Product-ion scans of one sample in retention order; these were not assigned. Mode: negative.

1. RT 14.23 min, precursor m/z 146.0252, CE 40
[50.0676, 6] [90.5013, 6] [146.0252, 100]

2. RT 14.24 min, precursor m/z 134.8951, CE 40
[99.9261, 7] [117.9190, 1] [120.9775, 1]
[134.8951, 100]

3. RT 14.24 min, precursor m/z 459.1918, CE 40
[86.9045, 14] [124.0011, 13] [154.9478, 100]
[214.9147, 31] [271.7713, 13] [302.2952, 30]
[399.1710, 35] [423.1155, 25] [441.1233, 27]

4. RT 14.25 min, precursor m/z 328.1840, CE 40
[123.8980, 1] [184.0152, 2] [185.0071, 18]
[186.0112, 19] [200.8307, 1] [227.2180, 1]
[227.2447, 1] [255.3063, 1] [328.1854, 100]

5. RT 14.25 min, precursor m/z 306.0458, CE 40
[57.9793, 12] [89.0116, 11] [130.0154, 12]
[131.0137, 19] [174.0241, 96] [175.0210, 82]
[288.0351, 100] [302.2842, 47] [302.3182, 14]
[306.0455, 27]

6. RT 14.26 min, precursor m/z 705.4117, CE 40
[96.9606, 60] [147.8367, 12] [153.8537, 14]
[394.7031, 15] [691.0321, 17] [705.4124, 100]

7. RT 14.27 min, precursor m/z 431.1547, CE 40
[116.9292, 100] [142.9253, 78] [149.1429, 9]
[160.9357, 74] [197.1224, 10] [208.8322, 11]
[302.2806, 20] [343.1410, 22] [387.1481, 29]
[431.1555, 39]

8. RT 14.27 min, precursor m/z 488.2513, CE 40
[130.0172, 20] [131.0138, 34] [356.2289, 20]
[357.2235, 27] [444.2439, 31] [452.1321, 23]
[470.2392, 21] [488.2481, 100]

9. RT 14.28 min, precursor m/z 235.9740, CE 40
[59.0140, 100] [191.9845, 7] [235.9737, 4]

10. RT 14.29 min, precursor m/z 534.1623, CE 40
[74.9111, 19] [79.9576, 32] [99.9260, 19]
[115.9211, 100] [116.9287, 95] [141.9299, 23]
[142.9248, 39] [168.1435, 21] [505.0039, 25]
[516.1472, 37]

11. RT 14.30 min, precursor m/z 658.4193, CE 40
[96.0094, 11] [120.9814, 9] [147.0459, 12]
[164.0722, 26] [165.1036, 13] [283.2393, 9]
[302.2720, 16] [302.3081, 19] [535.5450, 9]
[658.4206, 100]

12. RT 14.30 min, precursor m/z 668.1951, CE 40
[78.9593, 84] [152.9968, 43] [178.8853, 24]
[179.8927, 26] [180.9003, 23] [196.8955, 100]
[209.1687, 12] [302.2953, 20] [481.2361, 10]
[588.1790, 14]

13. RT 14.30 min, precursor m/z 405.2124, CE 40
[59.0140, 64] [227.2027, 44] [292.9384, 24]
[302.2818, 58] [391.1961, 54] [405.2125, 100]

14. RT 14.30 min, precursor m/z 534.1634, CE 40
[79.9576, 42] [115.9214, 90] [116.9293, 87]
[141.9285, 55] [302.3078, 100]

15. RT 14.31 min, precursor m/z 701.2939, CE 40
[78.9593, 38] [152.9963, 26] [252.1031, 17]
[396.1923, 16] [465.8508, 19] [619.2926, 100]

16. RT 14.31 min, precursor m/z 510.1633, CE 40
[79.9575, 14] [99.9261, 16] [115.9211, 99]
[116.9289, 100] [149.9874, 9] [164.8961, 20]
[408.2231, 10] [492.1529, 33] [506.1319, 23]
[510.1630, 33]

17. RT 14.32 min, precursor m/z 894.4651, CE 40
[78.9591, 71] [142.9239, 16] [152.9966, 100]
[302.2974, 65] [481.2333, 43] [568.2713, 38]

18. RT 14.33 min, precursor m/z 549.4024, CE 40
[142.9253, 5] [227.2020, 100]

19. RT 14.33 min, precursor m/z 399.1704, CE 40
[154.9478, 100] [172.9583, 8] [399.1703, 11]

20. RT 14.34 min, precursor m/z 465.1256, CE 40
[93.8886, 7] [116.9288, 86] [142.9254, 12]
[233.9108, 8] [234.9165, 11] [237.8718, 10]
[251.9238, 27] [421.1201, 60] [463.0418, 8]
[465.1252, 100]

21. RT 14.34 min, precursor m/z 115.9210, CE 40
[99.9261, 41] [115.9210, 100]

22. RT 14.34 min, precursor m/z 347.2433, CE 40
[59.0139, 96] [82.9611, 100] [134.8512, 39]
[302.3059, 98]

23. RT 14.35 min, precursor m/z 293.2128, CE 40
[92.6846, 6] [96.9604, 53] [153.2561, 5]
[169.3195, 6] [293.2133, 100]

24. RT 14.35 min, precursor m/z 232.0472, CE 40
[59.0140, 10] [142.9251, 23] [143.9255, 21]
[232.0474, 100]

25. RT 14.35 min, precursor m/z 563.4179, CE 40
[75.8840, 31] [81.9596, 28] [137.8983, 26]
[138.1629, 27] [142.9256, 85] [227.2017, 100]
[302.3021, 64]

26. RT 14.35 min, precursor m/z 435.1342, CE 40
[66.9351, 8] [79.9882, 10] [99.9262, 8]
[233.9119, 12] [235.8893, 11] [237.8700, 16]
[302.3032, 18] [405.1258, 15] [418.6538, 11]
[435.1332, 100]

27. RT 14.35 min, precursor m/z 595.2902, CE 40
[78.9592, 42] [152.9968, 28] [248.0581, 18]
[279.2337, 73] [595.2949, 100]

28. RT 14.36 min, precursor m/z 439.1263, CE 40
[99.9262, 77] [115.9212, 6] [183.0123, 10]
[197.0264, 6] [218.9757, 8] [232.9918, 9]
[302.2989, 9] [353.1782, 6] [375.1633, 34]
[439.1259, 100]

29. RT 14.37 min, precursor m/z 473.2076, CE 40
[168.9639, 69] [208.9208, 42] [228.9305, 83]
[228.9845, 69] [302.2871, 100] [383.1587, 78]

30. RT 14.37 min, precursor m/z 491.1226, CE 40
[142.9259, 33] [203.9780, 16] [267.1597, 15]
[302.3047, 53] [321.9275, 30] [357.9120, 17]
[388.3145, 20] [491.1236, 100]

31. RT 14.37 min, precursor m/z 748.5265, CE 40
[78.9595, 52] [244.9568, 35] [327.2345, 75]
[623.7287, 41] [748.5193, 100]

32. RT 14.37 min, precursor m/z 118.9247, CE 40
[54.9840, 1] [91.0420, 1] [99.9261, 2]
[101.1412, 1] [101.9242, 3] [102.9304, 1]
[118.9246, 100]

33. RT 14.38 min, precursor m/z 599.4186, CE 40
[78.9592, 18] [149.1438, 20] [156.8521, 17]
[277.2179, 100] [302.2966, 30] [466.8412, 16]

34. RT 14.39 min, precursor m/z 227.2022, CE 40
[56.8000, 1] [227.2020, 100]

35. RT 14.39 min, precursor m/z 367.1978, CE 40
[97.9120, 25] [120.9775, 29] [302.2902, 100]
[358.6719, 30]

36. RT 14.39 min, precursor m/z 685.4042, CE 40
[78.9592, 80] [155.9035, 11] [314.9547, 17]
[335.0645, 7] [363.1484, 35] [381.1601, 100]
[423.0535, 7] [625.1871, 45] [625.3770, 43]
[626.1840, 9]

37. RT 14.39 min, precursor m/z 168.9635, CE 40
[60.5045, 5] [113.7467, 5] [138.9529, 10]
[147.4366, 4] [154.9478, 98] [168.9634, 100]

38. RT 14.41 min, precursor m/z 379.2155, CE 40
[59.0139, 7] [120.9772, 11] [133.0092, 7]
[133.9966, 5] [134.9931, 100] [138.9881, 4]
[153.0036, 26] [302.2774, 5] [347.1871, 6]
[365.2008, 29]

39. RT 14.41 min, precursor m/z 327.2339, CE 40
[59.0141, 29] [209.2332, 17] [283.2427, 85]
[302.2990, 32] [327.2301, 100]

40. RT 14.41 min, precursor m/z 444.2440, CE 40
[90.1126, 4] [149.1292, 5] [154.1062, 5]
[172.9570, 4] [302.3036, 6] [325.0972, 6]
[437.9135, 5] [444.2440, 100]

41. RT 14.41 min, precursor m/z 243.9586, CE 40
[141.9290, 31] [142.9253, 100] [143.9261, 7]
[227.1839, 7] [243.9589, 39]

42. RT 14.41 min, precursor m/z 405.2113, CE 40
[110.0875, 25] [139.0903, 25] [194.9144, 28]
[302.2754, 64] [323.1886, 43] [391.1976, 45]
[405.2131, 100]

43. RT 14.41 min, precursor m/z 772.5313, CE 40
[78.9591, 41] [129.0328, 23] [283.2428, 26]
[293.1405, 28] [313.9427, 22] [327.2332, 100]
[442.1987, 27] [635.0052, 28] [699.4264, 29]
[772.5251, 66]

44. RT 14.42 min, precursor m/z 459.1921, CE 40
[104.9685, 4] [154.9479, 100] [168.9641, 5]
[172.9602, 6] [214.9148, 11] [302.2858, 13]
[399.1707, 35] [423.1118, 4] [441.1229, 5]

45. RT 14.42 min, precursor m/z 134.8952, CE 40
[95.8745, 1] [99.9262, 6] [117.9205, 1]
[120.9771, 1] [134.8950, 100]

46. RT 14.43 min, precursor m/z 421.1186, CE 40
[99.9260, 9] [233.9119, 15] [234.9198, 12]
[236.8625, 13] [237.8703, 20] [251.9225, 29]
[261.9435, 10] [339.1999, 7] [406.0944, 7]
[421.1181, 100]

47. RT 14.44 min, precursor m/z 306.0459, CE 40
[64.0805, 19] [80.9746, 23] [100.8904, 23]
[131.0138, 31] [174.0242, 100] [175.0207, 66]
[288.0351, 66] [302.2834, 58]

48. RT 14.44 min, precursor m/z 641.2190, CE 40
[78.9593, 100] [140.0125, 12] [196.0382, 49]
[214.0510, 19] [270.9679, 12] [288.9766, 11]
[302.2900, 11] [396.1807, 12] [397.1758, 17]
[581.2027, 12]

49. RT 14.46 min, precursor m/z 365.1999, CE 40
[71.0486, 6] [102.0563, 7] [120.9774, 100]
[138.9881, 19] [302.2830, 13] [365.2019, 22]

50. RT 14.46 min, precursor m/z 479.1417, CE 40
[78.9592, 36] [115.9211, 10] [116.9289, 63]
[234.9872, 17] [253.2184, 100] [254.2218, 73]
[353.3510, 11] [421.1168, 16] [435.1295, 26]
[479.1381, 59]

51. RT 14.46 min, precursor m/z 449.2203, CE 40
[58.7810, 20] [62.8802, 18] [106.0305, 20]
[118.3550, 20] [128.0878, 19] [181.4342, 19]
[449.2203, 100]

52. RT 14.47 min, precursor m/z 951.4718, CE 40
[73.0816, 21] [78.9592, 80] [129.9255, 18]
[283.2632, 29] [302.2911, 100] [439.4539, 19]

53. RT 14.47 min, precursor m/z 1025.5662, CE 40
[78.9592, 36] [138.0222, 5] [140.0131, 9]
[196.0385, 15] [283.2409, 6] [302.2928, 20]
[303.2336, 35] [327.2330, 27] [500.2794, 78]
[524.2790, 100]

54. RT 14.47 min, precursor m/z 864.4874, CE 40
[183.0128, 25] [339.2002, 100]

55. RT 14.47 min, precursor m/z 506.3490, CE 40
[103.9360, 48] [114.1385, 52] [220.9655, 63]
[302.2915, 100]

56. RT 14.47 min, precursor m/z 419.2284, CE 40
[131.0145, 22] [149.1416, 17] [175.0220, 43]
[177.1319, 16] [246.8204, 14] [271.0510, 15]
[302.2836, 46] [337.2073, 33] [405.2125, 100]
[419.2257, 76]

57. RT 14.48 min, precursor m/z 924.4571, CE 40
[78.9594, 47] [277.7559, 23] [302.2806, 64]
[302.3164, 46] [308.9650, 28] [524.2794, 100]

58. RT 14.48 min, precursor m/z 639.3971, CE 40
[78.9591, 9] [297.2072, 7] [363.1494, 37]
[381.1614, 8] [395.1748, 100] [623.3663, 8]
[639.4016, 36]

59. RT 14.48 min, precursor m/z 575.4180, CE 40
[253.2182, 100]

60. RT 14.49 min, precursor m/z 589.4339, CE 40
[112.1386, 8] [128.1019, 8] [249.8410, 8]
[253.2179, 100] [302.3044, 11]

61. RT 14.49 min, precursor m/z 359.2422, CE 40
[66.0099, 13] [105.0175, 100] [119.1613, 16]
[131.0470, 13] [168.9826, 15] [253.2192, 62]
[302.2909, 26]

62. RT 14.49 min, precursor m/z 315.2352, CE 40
[118.9257, 46] [151.8340, 48] [209.1676, 45]
[302.2979, 100] [315.2340, 99]

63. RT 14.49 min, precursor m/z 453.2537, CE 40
[59.0141, 100] [63.1017, 6] [115.9213, 7]
[117.6602, 7] [393.2323, 19]

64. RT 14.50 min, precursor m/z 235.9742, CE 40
[59.0140, 100] [191.9843, 7] [235.9739, 4]

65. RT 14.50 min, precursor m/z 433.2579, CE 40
[59.0139, 47] [78.9593, 53] [105.0172, 87]
[148.0134, 33] [152.9965, 86] [283.2424, 70]
[302.2725, 49] [302.3111, 55] [327.2320, 100]
[342.8986, 38]

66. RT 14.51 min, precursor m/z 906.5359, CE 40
[183.0123, 26] [302.2825, 8] [339.2003, 100]

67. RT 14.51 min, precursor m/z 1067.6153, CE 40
[78.9593, 31] [91.9622, 7] [140.0128, 11]
[196.0395, 13] [283.2440, 7] [302.3015, 14]
[303.2328, 45] [327.2343, 15] [500.2791, 100]
[524.2788, 64]

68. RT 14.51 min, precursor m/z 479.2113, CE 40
[78.9591, 9] [116.9288, 41] [118.8569, 7]
[234.9873, 26] [253.2182, 11] [254.2217, 14]
[326.2831, 10] [421.1190, 18] [435.1312, 14]
[479.2107, 100]

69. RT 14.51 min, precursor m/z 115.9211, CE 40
[99.9261, 40] [115.9210, 100]

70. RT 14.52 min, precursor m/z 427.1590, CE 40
[99.9261, 96] [100.9340, 7] [115.9211, 100]
[116.9289, 48] [168.9635, 14] [182.9790, 28]
[395.1757, 6] [409.1483, 4] [423.1295, 5]
[427.1538, 24]

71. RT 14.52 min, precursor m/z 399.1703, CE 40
[154.9478, 100] [172.9583, 8] [381.1604, 4]
[399.1707, 12]

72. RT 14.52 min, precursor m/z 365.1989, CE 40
[80.9739, 6] [120.9773, 100] [138.9877, 22]
[146.9109, 6] [224.7895, 7] [306.8469, 6]
[322.0425, 6] [365.2011, 24]

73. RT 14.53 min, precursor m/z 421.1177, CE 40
[99.9262, 6] [233.9113, 14] [234.9200, 9]
[236.8628, 13] [237.8705, 21] [251.9232, 24]
[261.9437, 11] [339.2013, 10] [406.0943, 7]
[421.1184, 100]

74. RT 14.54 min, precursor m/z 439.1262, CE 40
[99.9262, 91] [115.9212, 5] [183.0130, 6]
[218.9755, 12] [302.2882, 8] [303.2344, 10]
[339.2012, 5] [375.1645, 39] [439.1262, 100]

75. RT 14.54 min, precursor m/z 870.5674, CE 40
[78.9593, 26] [224.0698, 10] [229.1952, 5]
[283.2438, 27] [303.2336, 58] [327.2335, 68]
[528.3106, 100]

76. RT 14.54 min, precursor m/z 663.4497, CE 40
[59.0139, 9] [283.2438, 36] [302.2735, 9]
[302.3109, 8] [327.2337, 100] [465.9359, 4]
[646.5123, 4]

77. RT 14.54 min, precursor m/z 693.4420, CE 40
[59.0141, 5] [120.9775, 45] [138.9881, 10]
[283.2445, 25] [302.2689, 5] [302.3072, 5]
[327.2337, 55] [364.2044, 8] [365.2005, 100]

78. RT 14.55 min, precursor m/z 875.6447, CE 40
[229.1967, 6] [283.2436, 40] [302.2888, 5]
[327.2335, 100] [571.6859, 4]

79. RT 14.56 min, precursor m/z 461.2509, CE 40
[132.0132, 21] [133.0099, 97] [240.1674, 9]
[269.1773, 9] [283.2437, 50] [284.2480, 13]
[327.2331, 100] [328.2375, 17] [374.8271, 8]

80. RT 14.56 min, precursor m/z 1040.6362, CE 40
[92.1284, 2] [283.2450, 4] [302.2863, 6]
[327.2348, 7] [1040.6349, 100]

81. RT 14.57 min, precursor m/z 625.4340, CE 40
[59.0141, 4] [259.2438, 5] [303.2334, 100]
[363.1488, 5] [381.1599, 17]

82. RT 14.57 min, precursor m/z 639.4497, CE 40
[259.2426, 6] [302.2997, 16] [303.2336, 100]
[363.1494, 21] [395.1748, 64]

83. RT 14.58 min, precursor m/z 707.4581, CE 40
[134.9932, 84] [153.0038, 23] [225.8264, 22]
[283.2438, 48] [327.2319, 100] [365.2000, 45]
[368.8792, 21] [379.2157, 88] [381.2342, 52]

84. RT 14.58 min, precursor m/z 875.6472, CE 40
[88.9330, 6] [194.8794, 7] [230.2039, 7]
[283.2424, 31] [302.2907, 15] [327.2336, 100]
[502.9216, 7]

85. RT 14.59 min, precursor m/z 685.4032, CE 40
[129.9329, 8] [217.1302, 8] [302.3093, 12]
[363.1498, 34] [381.1606, 100] [625.3848, 41]

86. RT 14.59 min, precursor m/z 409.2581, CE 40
[59.0141, 52] [78.9594, 19] [105.0175, 52]
[152.9964, 33] [283.2438, 25] [302.2734, 7]
[302.3137, 8] [303.2338, 100] [304.2370, 11]
[327.2335, 58]

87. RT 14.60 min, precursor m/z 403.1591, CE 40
[99.9261, 100] [115.9211, 48] [116.9289, 61]
[253.0184, 5] [385.1481, 4] [399.1289, 5]
[403.1593, 46]

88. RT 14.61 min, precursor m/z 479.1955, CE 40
[59.0140, 61] [115.9209, 11] [116.9289, 29]
[175.0233, 18] [208.9930, 6] [234.9881, 23]
[303.2334, 100] [343.1399, 6] [420.1852, 6]
[421.1164, 17]

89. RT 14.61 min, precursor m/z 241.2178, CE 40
[60.3039, 1] [241.2177, 100]

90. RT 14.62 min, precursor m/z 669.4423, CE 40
[120.9773, 40] [138.9881, 9] [302.2768, 7]
[303.2333, 49] [365.2005, 100]

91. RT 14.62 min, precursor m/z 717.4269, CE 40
[154.9479, 21] [168.9636, 100] [186.9746, 6]
[303.2336, 29] [381.1584, 5] [413.1865, 66]

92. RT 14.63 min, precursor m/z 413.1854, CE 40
[154.9478, 25] [168.9634, 100] [186.9732, 6]
[381.1599, 5] [413.1864, 12]

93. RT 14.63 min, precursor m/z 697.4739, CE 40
[56.0489, 6] [78.9592, 6] [81.8755, 6]
[208.8305, 6] [302.2786, 17] [303.2332, 100]
[304.2332, 7] [411.2036, 54] [445.7150, 7]
[453.1621, 7]

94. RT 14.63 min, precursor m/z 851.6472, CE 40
[259.2445, 5] [303.2335, 100]

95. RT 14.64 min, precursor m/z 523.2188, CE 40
[78.9593, 35] [116.9291, 10] [131.0142, 21]
[152.9963, 59] [278.9955, 12] [391.1965, 22]
[409.2092, 21] [436.2564, 27] [505.2084, 100]
[523.2138, 13]

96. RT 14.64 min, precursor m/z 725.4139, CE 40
[59.0139, 16] [247.9021, 9] [302.2886, 10]
[303.2341, 36] [304.2352, 18] [351.3534, 8]
[442.3369, 8] [480.1959, 9] [481.1945, 11]
[725.4149, 100]

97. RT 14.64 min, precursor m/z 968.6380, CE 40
[115.9317, 2] [302.2898, 4] [303.2325, 17]
[304.2350, 3] [968.6354, 100]

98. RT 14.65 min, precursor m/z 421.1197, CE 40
[99.9259, 10] [177.9030, 6] [233.9117, 15]
[234.9189, 12] [236.8622, 11] [237.8705, 20]
[251.9226, 27] [261.9435, 11] [406.0948, 8]
[421.1183, 100]

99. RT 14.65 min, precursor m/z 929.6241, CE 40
[78.9591, 4] [210.9569, 6] [302.3064, 8]
[303.2324, 21] [363.1497, 31] [365.1301, 5]
[381.1600, 100] [625.3823, 79]

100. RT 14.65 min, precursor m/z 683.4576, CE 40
[134.9931, 64] [153.0039, 19] [302.2880, 26]
[303.2332, 100] [352.7373, 9] [365.2005, 35]
[379.2176, 63] [454.0913, 9]

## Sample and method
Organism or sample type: Mus musculus
MS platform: Thermo Q Exactive HF hybrid Orbitrap
Preparation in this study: Cortex ground in liquid nitrogen, extracted with 80% methanol, diluted to 53% methanol, centrifuged. Reversed-phase UHPLC (Hypersil GOLD aQ) on Q Exactive HF, positive and negative modes; Compound Discoverer 3.1.
Study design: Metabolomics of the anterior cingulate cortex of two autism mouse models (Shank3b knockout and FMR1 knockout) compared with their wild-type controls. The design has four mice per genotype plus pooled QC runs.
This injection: material: anterior cingulate cortex; genotype: Shank3b knockout; treatment: KO; sample source: Anterior Cingulate Cortex
Dataset: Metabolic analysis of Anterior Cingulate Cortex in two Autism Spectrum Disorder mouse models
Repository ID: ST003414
